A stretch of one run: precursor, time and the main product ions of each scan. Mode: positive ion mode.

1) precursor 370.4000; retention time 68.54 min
n	Ion m/z	rel. int.
1	329.1854	100
2	353.3847	85
3	195.2475	43
4	161.1960	20
5	314.3531	18
6	295.3303	17
7	334.4070	9
8	147.1678	9
9	330.1560	9
10	312.7677	8
11	196.1819	8
12	148.1954	8
13	162.1800	8
14	355.4278	7
15	268.8820	7
16	335.1875	7
17	249.0381	6
18	331.3702	5
19	290.1617	5
20	301.6734	5
21	322.6736	5

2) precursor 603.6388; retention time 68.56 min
n	Ion m/z	rel. int.
1	585.8384	100
2	545.7585	51
3	584.8906	21
4	561.8179	16
5	529.7384	12
6	586.8185	12
7	477.7131	9
8	567.8032	8
9	547.7244	8
10	519.7576	6
11	543.7391	5
12	435.7238	4
13	463.6620	4
14	365.6724	4
15	421.6740	4
16	135.1457	4
17	546.8088	4
18	459.5604	4
19	137.1311	4
20	449.6617	4
21	533.8634	3
22	225.2133	3

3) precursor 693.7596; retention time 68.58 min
n	Ion m/z	rel. int.
1	675.9623	100
2	676.8869	36
3	674.9489	33
4	273.3342	27
5	231.2792	19
6	635.9406	15
7	637.6265	14
8	658.9870	13
9	592.9174	12
10	634.9709	8
11	647.0123	7
12	657.9567	7
13	633.8144	7
14	648.0081	7
15	663.0995	6
16	623.8963	6
17	408.6953	6
18	392.6880	5
19	662.0184	5
20	591.5555	5
21	394.6541	5
22	576.9164	4

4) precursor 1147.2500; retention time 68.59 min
n	Ion m/z	rel. int.
1	594.8367	100
2	595.8711	99
3	1115.2384	87
4	553.8459	62
5	552.8241	55
6	1129.2769	29
7	544.6217	25
8	586.7437	23
9	561.7129	19
10	585.8037	19
11	580.9190	17
12	567.8911	16
13	559.5940	15
14	566.9389	15
15	562.6763	11
16	1087.2085	10
17	609.8601	10
18	538.8093	9
19	581.8539	9
20	1075.1813	8
21	1098.3257	7
22	609.0403	7

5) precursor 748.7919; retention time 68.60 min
n	Ion m/z	rel. int.
1	731.0135	100
2	690.9576	38
3	731.9899	30
4	730.2227	22
5	554.8751	9
6	607.8136	8
7	705.7496	6
8	688.6553	6
9	713.0009	5
10	692.8518	4
11	184.0893	4
12	553.8109	4
13	482.7849	4
14	492.6537	4
15	717.0909	4
16	715.0447	4
17	714.0159	3
18	673.0165	3
19	703.8838	3
20	703.0204	3
21	606.9352	3
22	691.8368	3

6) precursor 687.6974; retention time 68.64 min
n	Ion m/z	rel. int.
1	669.9283	100
2	627.8527	19
3	629.8732	19
4	668.9346	19
5	555.8544	16
6	651.8738	12
7	319.3806	10
8	631.8512	9
9	571.7839	8
10	554.8378	8
11	585.8444	5
12	561.7770	5
13	645.9767	5
14	613.8292	5
15	477.6733	5
16	670.9268	5
17	611.9453	4
18	603.9069	4
19	431.4163	4
20	631.1647	4
21	405.4969	4
22	547.8264	4

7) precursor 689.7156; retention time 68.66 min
n	Ion m/z	rel. int.
1	672.9495	100
2	671.9727	32
3	634.8462	14
4	673.8938	14
5	655.0652	11
6	633.8618	9
7	662.9858	8
8	648.9036	8
9	549.7911	6
10	632.9501	5
11	654.1017	5
12	630.9864	4
13	576.8849	4
14	644.8992	4
15	659.9214	3
16	646.9959	3
17	661.0529	3
18	658.9827	3
19	646.0327	3
20	616.9133	3
21	407.6901	2
22	406.7254	2

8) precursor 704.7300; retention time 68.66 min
n	Ion m/z	rel. int.
1	686.9826	100
2	687.9341	28
3	669.0740	13
4	686.0068	11
5	649.0049	7
6	184.1758	7
7	647.0283	6
8	644.8380	5
9	669.9147	5
10	659.0132	4
11	663.0287	3
12	668.0852	3
13	673.0794	3
14	630.8487	3
15	579.6029	3
16	676.9811	3
17	563.8152	3
18	674.9672	3
19	671.9750	3
20	534.8499	2

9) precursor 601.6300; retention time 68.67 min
n	Ion m/z	rel. int.
1	583.8110	100
2	584.7739	14
3	543.7137	7
4	545.7723	6
5	582.7736	6
6	137.1606	4
7	527.7200	4
8	163.1518	4
9	475.6757	3
10	503.7539	3
11	517.7937	3
12	565.8144	3
13	489.6572	3
14	531.7858	3
15	181.2034	2
16	447.7244	2
17	487.7652	2
18	153.1282	2
19	149.1324	2

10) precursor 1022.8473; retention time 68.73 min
n	Ion m/z	rel. int.
1	587.7991	100
2	559.7035	72
3	464.5329	51
4	436.5172	44
5	712.8518	34
6	684.8303	27
7	1005.2361	26
8	615.8174	23
9	756.8582	23
10	740.8599	14
11	686.8477	12
12	408.4595	10
13	1004.3534	9
14	782.9395	7
15	569.7352	7
16	586.9922	6
17	658.8175	4
18	629.8514	4
19	768.8425	3
20	604.9213	2
21	541.7837	2
22	560.6233	2

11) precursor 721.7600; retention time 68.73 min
n	Ion m/z	rel. int.
1	703.9282	100
2	702.9606	74
3	704.9048	35
4	662.9448	32
5	595.4781	20
6	184.0600	11
7	686.9358	10
8	665.8840	9
9	664.8662	9
10	663.8761	9
11	685.9180	9
12	661.8622	8
13	679.8306	8
14	675.0531	6
15	692.9271	6
16	660.9193	6
17	651.8900	6
18	220.2306	5
19	606.8317	5
20	365.4006	5
21	596.5632	5
22	691.0424	5

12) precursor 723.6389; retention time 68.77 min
n	Ion m/z	rel. int.
1	705.9344	100
2	704.9580	87
3	662.9626	59
4	663.9534	54
5	606.8457	25
6	706.9633	23
7	578.8750	20
8	667.8225	18
9	687.9460	15
10	665.8671	14
11	625.8525	13
12	502.7547	11
13	592.9745	11
14	666.9598	9
15	665.0168	8
16	676.6145	7
17	599.7791	7
18	569.8059	7
19	688.9406	7
20	596.6035	6
21	686.9871	6
22	583.8453	5

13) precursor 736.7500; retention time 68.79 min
n	Ion m/z	rel. int.
1	718.9886	100
2	719.9078	49
3	673.9689	41
4	701.9113	30
5	717.9633	17
6	700.9352	16
7	480.7273	11
8	676.6139	10
9	679.0176	9
10	680.9598	9
11	684.0341	7
12	596.6158	5
13	673.0836	5
14	704.8562	5
15	610.6355	4
16	681.8690	4
17	631.9301	4
18	678.2633	4
19	594.9274	3
20	484.5850	3
21	703.1804	3
22	645.9481	3

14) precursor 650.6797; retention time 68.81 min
n	Ion m/z	rel. int.
1	632.9206	100
2	633.8782	11
3	592.8392	9
4	324.3160	8
5	631.8979	7
6	478.7312	6
7	615.9496	5
8	594.8198	4
9	621.8477	3
10	604.9395	3
11	534.8505	3
12	538.8434	3
13	620.9661	3

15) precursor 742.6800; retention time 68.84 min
n	Ion m/z	rel. int.
1	497.6580	100
2	525.6854	69
3	724.9683	56
4	524.6722	53
5	723.9385	37
6	553.7144	22
7	467.5698	18
8	552.6908	12
9	523.6464	12
10	684.8761	8
11	601.7819	8
12	683.9167	8
13	686.9292	6
14	470.5624	5
15	685.8948	4
16	682.8951	4
17	551.8778	3
18	681.8085	3
19	725.9694	3
20	700.9614	3
21	415.6871	3
22	471.6783	3

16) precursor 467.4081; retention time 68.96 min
n	Ion m/z	rel. int.
1	211.2248	100
2	155.1479	75
3	183.1661	57
4	109.1118	44
5	450.5397	32
6	137.1304	21
7	365.3391	12
8	408.4196	12
9	431.6697	10
10	368.4271	9
11	406.4961	9
12	97.1047	9
13	439.4255	8
14	389.7521	7
15	451.3241	7
16	373.3752	7
17	394.4435	6
18	151.1693	6
19	356.8163	6
20	181.2032	6
21	193.1855	6
22	391.4814	5

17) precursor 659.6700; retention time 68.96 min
n	Ion m/z	rel. int.
1	641.8670	100
2	601.7996	17
3	623.8158	12
4	640.9623	11
5	617.7916	11
6	642.8677	8
7	603.8118	8
8	627.8444	8
9	613.9122	6
10	491.7250	6
11	585.8792	5
12	533.8427	5
13	449.6613	5
14	599.9124	5
15	583.9849	4
16	575.8170	4
17	589.8426	3
18	629.9434	3
19	561.8712	3
20	207.1809	3
21	477.8162	3
22	615.8815	3

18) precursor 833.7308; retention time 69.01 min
n	Ion m/z	rel. int.
1	816.0282	100
2	815.1760	35
3	777.8031	33
4	776.1277	24
5	816.9890	24
6	805.8784	12
7	562.7092	12
8	799.0657	12
9	534.6644	11
10	773.9852	10
11	707.8625	8
12	575.7531	8
13	523.5760	7
14	774.9227	7
15	563.8002	7
16	547.7924	7
17	649.8030	7
18	648.8853	7
19	581.5955	7
20	550.8522	7
21	797.3241	6
22	535.6832	6

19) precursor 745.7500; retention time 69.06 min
n	Ion m/z	rel. int.
1	727.9630	100
2	689.8536	76
3	604.7916	33
4	727.0585	17
5	709.9576	10
6	685.9706	8
7	728.7917	8
8	687.9523	8
9	714.0254	5
10	688.8973	5
11	671.8927	4
12	462.7130	4
13	489.5890	4
14	702.0474	4
15	686.9137	4
16	703.9368	4
17	603.7595	3
18	475.6515	3
19	690.8551	3
20	613.8513	3
21	643.8416	3
22	699.9697	3

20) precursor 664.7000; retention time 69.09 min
n	Ion m/z	rel. int.
1	646.9429	100
2	629.8643	86
3	608.6232	78
4	647.8925	43
5	606.9258	25
6	618.8375	18
7	645.9424	16
8	607.7430	13
9	629.1227	10
10	552.6599	9
11	612.0215	9
12	634.9411	8
13	590.9621	6
14	604.9226	5
15	630.8232	5
16	352.7080	4
17	551.7575	4
18	380.6640	3
19	636.0120	3
20	367.6686	3
21	538.8207	3
22	167.0866	2

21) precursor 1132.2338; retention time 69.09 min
n	Ion m/z	rel. int.
1	552.6071	100
2	580.6387	98
3	566.6230	28
4	296.3305	5

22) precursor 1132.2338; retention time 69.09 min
n	Ion m/z	rel. int.
1	580.8013	100
2	552.8102	90
3	566.8077	24
4	581.6264	4
5	553.7582	3

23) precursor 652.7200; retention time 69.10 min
n	Ion m/z	rel. int.
1	296.3027	100
2	324.3339	97
3	295.2994	68
4	323.3305	46
5	325.3371	46
6	297.3057	45
7	268.2711	8
8	352.3666	8
9	267.2673	8
10	329.3611	6
11	357.3914	5
12	328.3574	5
13	634.6813	5
14	282.3155	5
15	356.3876	5
16	353.3682	4
17	351.3608	3
18	269.2733	3
19	330.3651	3
20	130.0862	2
21	310.3448	2
22	564.5731	2

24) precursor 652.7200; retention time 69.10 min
n	Ion m/z	rel. int.
1	634.8823	100
2	633.9561	34
3	606.8911	19
4	351.6521	17
5	596.8339	17
6	635.7195	16
7	564.8897	15
8	616.8176	9
9	526.7876	6
10	589.8793	6
11	492.7636	6
12	326.3754	6
13	617.8231	5
14	609.0030	5
15	594.8021	5
16	592.8080	4
17	621.0001	3
18	298.3706	3
19	597.7328	3
20	578.8004	3
21	564.0620	3
22	591.2797	3

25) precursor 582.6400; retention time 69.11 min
n	Ion m/z	rel. int.
1	564.1262	100
2	563.3185	15
3	325.8791	12
4	324.7558	11
5	296.7309	10
6	297.8445	10
7	353.7904	7
8	352.8102	6
9	565.0918	5
10	268.7081	5
11	269.7406	4

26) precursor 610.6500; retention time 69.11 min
n	Ion m/z	rel. int.
1	591.6630	100
2	353.3969	66
3	297.3344	65
4	296.3310	51
5	301.3296	46
6	352.3939	42
7	300.3261	37
8	357.3922	29
9	592.6668	24
10	356.3881	23
11	285.0097	21
12	355.0702	17
13	341.3964	14
14	328.3576	10
15	149.0446	10
16	282.3153	10
17	221.0842	9
18	329.3607	9
19	325.3663	9
20	299.0613	9
21	340.3931	9
22	283.3197	8

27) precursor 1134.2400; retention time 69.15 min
n	Ion m/z	rel. int.
1	581.6418	100
2	553.6106	93
3	552.6074	49
4	582.6452	49
5	554.6140	47
6	580.6389	44
7	296.3307	6
8	297.3350	3
9	567.6284	3

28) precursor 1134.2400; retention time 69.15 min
n	Ion m/z	rel. int.
1	581.8658	100
2	553.8460	91
3	582.8430	54
4	552.8510	49
5	580.8842	49
6	554.8330	47
7	583.7797	2
8	567.8983	2

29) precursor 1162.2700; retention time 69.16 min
n	Ion m/z	rel. int.
1	581.6415	100
2	580.6385	46
3	582.6446	46
4	325.3657	6
5	296.3311	5
6	297.3340	5
7	563.6312	5
8	324.3641	4
9	564.6319	3
10	268.2987	2
11	352.3941	2
12	269.3044	2

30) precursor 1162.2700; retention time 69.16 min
n	Ion m/z	rel. int.
1	581.9185	100
2	581.0590	60
3	582.7898	44
4	583.8468	2

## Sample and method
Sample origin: Homo sapiens
Instrument: LTQ Orbitrap Velos
Preparation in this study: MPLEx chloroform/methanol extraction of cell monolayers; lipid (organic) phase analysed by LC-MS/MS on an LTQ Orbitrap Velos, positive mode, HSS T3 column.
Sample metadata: treatment: mock infection; method: lipidomics LC-MS/MS positive mode, HSS T3 column, LTQ Orbitrap Velos; material: primary human airway epithelial cells; time: 24 h
Study: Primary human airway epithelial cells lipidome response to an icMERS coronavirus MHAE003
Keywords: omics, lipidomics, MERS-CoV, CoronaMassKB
